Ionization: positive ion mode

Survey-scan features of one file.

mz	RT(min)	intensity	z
156.973	7.44	1.4e1	-
100.510	7.44	1.3e1	-
145.935	7.44	1.3e1	-
112.963	7.45	1.2e1	-
113.020	7.45	8.1e0	-
102.101	7.45	6.1e0	-
154.995	7.47	1.2e1	-
115.970	7.48	2.1e1	-
236.934	7.48	6.1e0	-
100.513	7.48	1.3e1	-
102.025	7.48	9.1e0	-
157.999	7.49	1.3e1	-
139.020	7.51	6.1e0	-
165.125	7.53	3.0e1	-
147.119	7.53	2.9e1	-
323.067	7.53	2.1e1	-
169.978	7.53	1.6e1	-
153.986	7.54	9.1e0	-
236.938	7.56	9.1e0	-
555.105	7.56	6.1e0	-
613.260	7.57	1.2e1	-
266.050	7.58	5.0e1	-
159.965	7.58	1.2e1	-
467.247	7.58	1.0e1	-
113.024	7.58	7.6e0	-
407.137	7.58	6.1e0	-
278.211	7.59	2.4e1	-
354.219	7.59	5.4e1	-
121.106	7.59	7.1e0	-
376.283	7.60	4.0e1	-
257.218	7.60	1.0e1	-
485.268	7.60	6.1e0	-
307.068	7.61	5.2e1	-
177.126	7.61	2.4e1	-
386.142	7.61	1.1e1	-
151.109	7.61	1.0e1	-
387.148	7.62	2.8e1	-
267.061	7.62	2.0e1	-
355.221	7.62	1.1e1	-
159.116	7.63	1.6e1	-
367.143	7.63	1.6e1	-
158.003	7.63	1.1e1	-
279.211	7.63	7.1e0	-
366.132	7.64	4.4e1	-
149.133	7.64	3.6e1	-
186.952	7.64	3.5e1	-
117.937	7.64	6.1e0	-
449.244	7.66	1.5e1	-
114.971	7.66	1.2e1	-
112.524	7.67	8.8e0	-
119.089	7.68	2.8e1	-
145.934	7.68	1.1e1	-
485.216	7.69	2.5e1	-
135.120	7.69	2.5e1	-
133.103	7.69	2.3e1	-
137.134	7.70	2.3e1	-
272.082	7.70	1.2e1	-
115.081	7.70	9.1e0	-
487.207	7.70	1.5e1	-
156.967	7.70	1.4e1	-
237.143	7.71	5.2e1	-
180.146	7.71	4.5e1	-
239.058	7.72	1.6e1	-
115.969	7.72	1.6e1	-
162.138	7.73	3.0e1	-
121.102	7.73	1.8e1	-
105.077	7.73	1.5e1	-
310.082	7.73	1.5e1	-
121.106	7.74	1.6e1	-
453.252	7.75	1.6e1	-
114.971	7.75	1.2e1	-
109.106	7.75	1.1e1	-
133.106	7.75	2.0e1	-
107.086	7.76	9.3e0	-
112.964	7.80	1.6e1	-
115.964	7.80	1.5e1	-
112.020	7.81	3.6e1	-
158.003	7.82	2.0e1	-
111.524	7.82	8.2e0	-
112.517	7.84	7.1e0	-
169.977	7.85	1.7e1	-
258.883	7.85	1.2e1	-
115.969	7.86	2.3e1	-
141.961	7.87	4.6e1	-
158.007	7.87	1.7e1	-
139.989	7.88	1.7e1	-
102.018	7.88	7.1e0	-
113.015	7.88	7.1e0	-
141.964	7.89	4.7e1	-
100.513	7.89	1.8e1	-
159.964	7.90	9.6e0	-
130.009	7.91	1.3e1	-
117.959	7.91	1.0e1	-
115.967	7.92	1.9e1	-
638.197	7.92	4.1e1	-
602.284	7.92	6.2e0	-
639.185	7.93	3.0e1	-
111.518	7.94	6.1e0	-
607.256	7.95	3.2e1	-
117.935	7.95	8.1e0	-
567.281	7.96	4.4e1	-
110.025	7.97	1.9e1	-
112.958	7.97	1.5e1	-
131.964	7.98	6.1e0	-
182.982	8.00	1.5e1	-
184.991	8.00	1.2e1	-
102.016	8.00	1.1e1	-
102.094	8.00	6.1e0	-
128.954	8.01	5.1e1	-
171.993	8.01	1.3e1	-
1461.845	8.01	1.0e1	-
608.249	8.01	7.3e0	-
159.968	8.03	1.4e1	-
165.987	8.03	8.1e0	-
101.074	8.04	6.3e0	-
111.988	8.07	2.1e1	-
236.936	8.07	1.2e1	-
158.005	8.07	1.1e1	-
117.939	8.07	9.7e0	-
102.015	8.08	8.1e0	-
112.964	8.09	2.0e1	-
100.516	8.10	1.2e1	-
113.019	8.10	1.0e1	-
117.944	8.10	8.9e0	-
140.992	8.10	7.1e0	-
115.967	8.14	1.9e1	-
145.932	8.14	1.4e1	-
169.974	8.14	1.8e1	-
117.964	8.14	1.6e1	-
184.984	8.14	9.1e0	-
130.012	8.15	7.1e0	-
110.528	8.15	6.1e0	-
111.523	8.16	9.1e0	-
159.963	8.17	1.6e1	-
112.523	8.17	8.1e0	-
101.078	8.17	6.1e0	-
139.988	8.18	2.1e1	-
115.971	8.18	2.0e1	-
1461.406	8.18	1.1e1	-
100.016	8.18	6.1e0	-
169.979	8.19	2.1e1	-
112.960	8.22	1.4e1	-
141.964	8.23	4.6e1	-
129.956	8.24	6.1e0	-
241.880	8.24	1.6e1	-
114.974	8.25	1.0e1	-
113.022	8.25	6.1e0	-
128.958	8.27	4.8e1	-
303.862	8.27	8.1e0	-
113.017	8.27	8.1e0	-
102.094	8.28	7.1e0	-
102.037	8.29	6.1e0	-
112.968	8.31	1.6e1	-
467.239	8.32	9.8e0	-
303.881	8.32	8.1e0	-
101.014	8.32	7.1e0	-
126.970	8.32	6.6e0	-
140.957	8.33	8.1e0	-
112.520	8.34	6.7e0	-
111.522	8.35	1.1e1	-
339.274	8.35	6.2e0	-
169.976	8.37	1.7e1	-
139.992	8.38	2.0e1	-
353.210	8.38	9.1e0	-
182.983	8.39	1.3e1	-
171.999	8.39	9.1e0	-
112.524	8.39	6.1e0	-
158.153	8.41	6.9e0	-
112.963	8.43	1.4e1	-
169.980	8.45	1.5e1	-
143.966	8.45	1.4e1	-
102.098	8.45	8.6e0	-
130.971	8.46	5.2e1	-
110.022	8.46	3.0e1	-
467.247	8.46	1.0e1	-
337.266	8.46	7.1e0	-
130.015	8.47	8.1e0	-
113.019	8.47	7.1e0	-
100.014	8.48	8.6e0	-
112.521	8.51	9.1e0	-
126.967	8.51	8.1e0	-
110.521	8.52	5.7e0	-
139.027	8.52	9.1e0	-
100.513	8.53	2.1e1	-
111.989	8.53	2.0e1	-
130.023	8.53	6.1e0	-
141.964	8.54	5.3e1	-
171.996	8.54	1.3e1	-
236.941	8.54	7.4e0	-
186.956	8.56	5.1e1	-
145.927	8.57	1.1e1	-
141.959	8.59	3.5e1	-
156.968	8.61	1.0e1	-
186.955	8.62	4.0e1	-
273.173	8.62	6.1e0	-
111.985	8.63	2.6e1	-
130.968	8.64	5.5e1	-
112.962	8.68	1.7e1	-
171.994	8.68	1.2e1	-
156.973	8.68	1.3e1	-
